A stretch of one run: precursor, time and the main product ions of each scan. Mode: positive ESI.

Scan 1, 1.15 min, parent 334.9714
{"mass_to_charge": [244.987, 268.897, 284.874, 287.110, 289.835, 291.039, 305.085, 315.076, 317.042, 318.021, 326.959], "I": [10, 5, 4, 5, 5, 4, 5, 4, 100, 14, 5]}

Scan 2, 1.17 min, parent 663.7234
{"mass_to_charge": [311.178, 334.166, 335.109, 352.258, 353.897, 450.084, 465.022, 495.195, 495.531, 496.325, 497.249, 549.282, 551.239, 551.436, 552.313, 553.267, 568.990, 589.119, 590.991, 591.247, 602.053, 603.014, 606.809, 607.284, 607.503, 608.288, 613.991, 614.991, 619.585, 628.341, 636.527, 638.991, 645.208, 645.974, 648.767, 649.772], "I": [9, 5, 13, 6, 4, 5, 8, 45, 6, 18, 16, 16, 83, 8, 37, 6, 5, 5, 6, 5, 6, 10, 5, 100, 19, 44, 6, 7, 8, 7, 5, 10, 9, 24, 5, 4]}

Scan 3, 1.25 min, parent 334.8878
{"mass_to_charge": [187.871, 219.991, 233.079, 244.988, 246.048, 247.991, 254.977, 256.928, 273.036, 277.022, 284.991, 297.960, 315.166, 316.100, 317.035, 318.077, 318.960], "I": [6, 5, 5, 42, 9, 6, 6, 4, 6, 5, 5, 7, 11, 5, 100, 16, 7]}

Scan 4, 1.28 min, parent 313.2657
{"mass_to_charge": [103.116, 109.078, 111.067, 123.082, 125.069, 161.178, 165.073, 172.185, 175.084, 185.062, 195.959, 203.022, 213.177, 221.047, 223.022, 226.147, 228.178, 229.053, 234.991, 237.132, 238.911, 241.210, 251.178, 254.990, 267.130, 277.960, 278.213, 279.118, 286.147, 293.154, 294.185, 294.250, 294.936, 296.020, 296.270, 297.116], "I": [15, 100, 34, 59, 11, 28, 25, 18, 20, 9, 40, 12, 8, 20, 31, 17, 19, 9, 16, 62, 22, 23, 10, 20, 63, 11, 20, 15, 7, 42, 60, 13, 57, 31, 41, 18]}

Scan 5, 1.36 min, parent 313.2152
{"mass_to_charge": [109.108, 111.140, 115.928, 118.022, 121.024, 123.116, 133.959, 135.145, 147.084, 150.054, 163.053, 208.209, 214.240, 215.146, 219.261, 227.178, 228.178, 239.241, 240.272, 245.147, 253.067, 256.012, 256.964, 266.241, 267.997, 270.272, 276.054, 276.866, 281.990, 283.209, 292.022, 294.998, 295.097, 295.897, 296.338, 298.053], "I": [86, 45, 59, 22, 36, 54, 40, 57, 49, 73, 20, 24, 91, 63, 26, 30, 25, 25, 40, 55, 44, 53, 62, 28, 41, 40, 33, 37, 32, 32, 33, 100, 31, 41, 21, 74]}

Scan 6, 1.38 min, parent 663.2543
{"mass_to_charge": [334.240, 335.167, 336.023, 336.175, 337.001, 349.090, 349.812, 350.078, 350.978, 352.034, 413.147, 421.897, 433.178, 449.209, 464.967, 476.116, 495.279, 496.211, 501.210, 543.550, 549.282, 551.278, 551.906, 552.353, 572.808, 573.150, 584.803, 590.247, 607.365, 608.258, 608.426, 614.428, 628.085, 635.834, 660.272], "I": [4, 5, 24, 6, 6, 39, 8, 32, 4, 5, 6, 4, 9, 4, 5, 7, 37, 27, 6, 5, 7, 100, 7, 23, 8, 14, 7, 4, 90, 18, 6, 5, 5, 6, 6]}

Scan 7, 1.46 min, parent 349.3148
{"mass_to_charge": [119.053, 148.053, 231.168, 245.016, 245.928, 273.077, 276.053, 279.990, 282.960, 287.181, 287.896, 290.928, 299.053, 303.054, 305.101, 311.806, 312.179, 313.092, 317.075, 318.054, 319.022, 320.867, 329.909, 330.154, 331.042, 331.228, 332.192, 333.198, 335.989, 346.085], "I": [17, 6, 18, 100, 25, 29, 5, 18, 9, 6, 7, 4, 19, 6, 23, 11, 19, 22, 95, 6, 6, 7, 13, 11, 60, 13, 17, 10, 5, 6]}

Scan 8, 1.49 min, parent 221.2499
{"mass_to_charge": [147.147, 163.084, 173.084, 199.021, 201.073], "I": [8, 100, 44, 13, 21]}

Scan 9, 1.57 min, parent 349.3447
{"mass_to_charge": [171.116, 190.865, 205.053, 244.993, 246.027, 246.896, 267.959, 270.272, 273.228, 274.179, 289.091, 299.019, 302.870, 304.960, 305.991, 307.048, 308.866, 312.959, 313.184, 314.965, 315.137, 316.984, 317.988, 320.147, 330.209, 330.918, 331.154, 332.078], "I": [11, 10, 11, 100, 29, 4, 8, 5, 13, 16, 23, 6, 10, 9, 7, 11, 4, 5, 7, 19, 29, 41, 5, 6, 22, 15, 25, 28]}

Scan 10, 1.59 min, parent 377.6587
{"mass_to_charge": [123.053, 141.122, 142.984, 147.145, 155.147, 157.093, 158.053, 159.118, 160.048, 169.084, 171.107, 173.068, 183.022, 185.119, 211.120, 223.044, 226.233, 235.142, 246.053, 250.183, 251.130, 252.182, 253.119, 267.210, 279.084, 288.082, 295.080, 298.167, 306.107, 307.147, 309.136, 358.867, 359.121, 360.081, 361.177, 362.991], "I": [10, 13, 22, 11, 13, 33, 11, 26, 10, 12, 26, 20, 10, 16, 28, 13, 14, 9, 19, 11, 100, 53, 22, 12, 11, 17, 20, 15, 20, 12, 10, 22, 17, 33, 16, 12]}

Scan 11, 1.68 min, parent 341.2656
{"mass_to_charge": [109.021, 123.990, 125.051, 135.178, 151.084, 159.808, 177.928, 180.959, 184.021, 191.116, 193.178, 198.959, 207.177, 211.056, 228.928, 239.023, 240.299, 241.271, 256.021, 264.053, 265.105, 266.178, 267.334, 271.182, 282.262, 283.833, 285.178, 296.272, 298.898, 299.184, 313.147, 314.085, 321.897, 323.090, 324.045, 337.397], "I": [9, 17, 13, 80, 24, 34, 18, 23, 7, 18, 16, 12, 11, 76, 54, 21, 5, 18, 17, 15, 26, 36, 17, 16, 17, 13, 22, 100, 24, 19, 26, 21, 50, 39, 54, 15]}

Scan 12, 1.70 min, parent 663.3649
{"mass_to_charge": [269.741, 336.102, 343.741, 349.042, 449.147, 465.022, 469.148, 495.204, 496.065, 496.306, 550.178, 551.257, 551.471, 551.608, 551.910, 552.222, 564.939, 572.833, 590.022, 598.547, 598.835, 599.602, 606.865, 607.297, 607.503, 607.713, 608.286, 612.841, 617.833, 619.990, 628.280, 635.334, 645.050, 646.067, 649.709, 661.710], "I": [8, 18, 17, 10, 6, 6, 11, 49, 9, 9, 8, 100, 16, 9, 9, 31, 7, 7, 11, 7, 15, 10, 7, 91, 15, 7, 36, 8, 12, 6, 7, 9, 11, 7, 6, 6]}

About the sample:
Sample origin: Fungi
MS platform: amaZon X
Preparation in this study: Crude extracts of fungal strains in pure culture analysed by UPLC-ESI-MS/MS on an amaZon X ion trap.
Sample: material: crude extract of pure fungal culture; method: UPLC-ESI-MS/MS, amaZon X; setting: root endosphere isolate
Title: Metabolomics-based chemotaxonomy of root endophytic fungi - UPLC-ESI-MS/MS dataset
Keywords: Endophytes, Fungi
Repository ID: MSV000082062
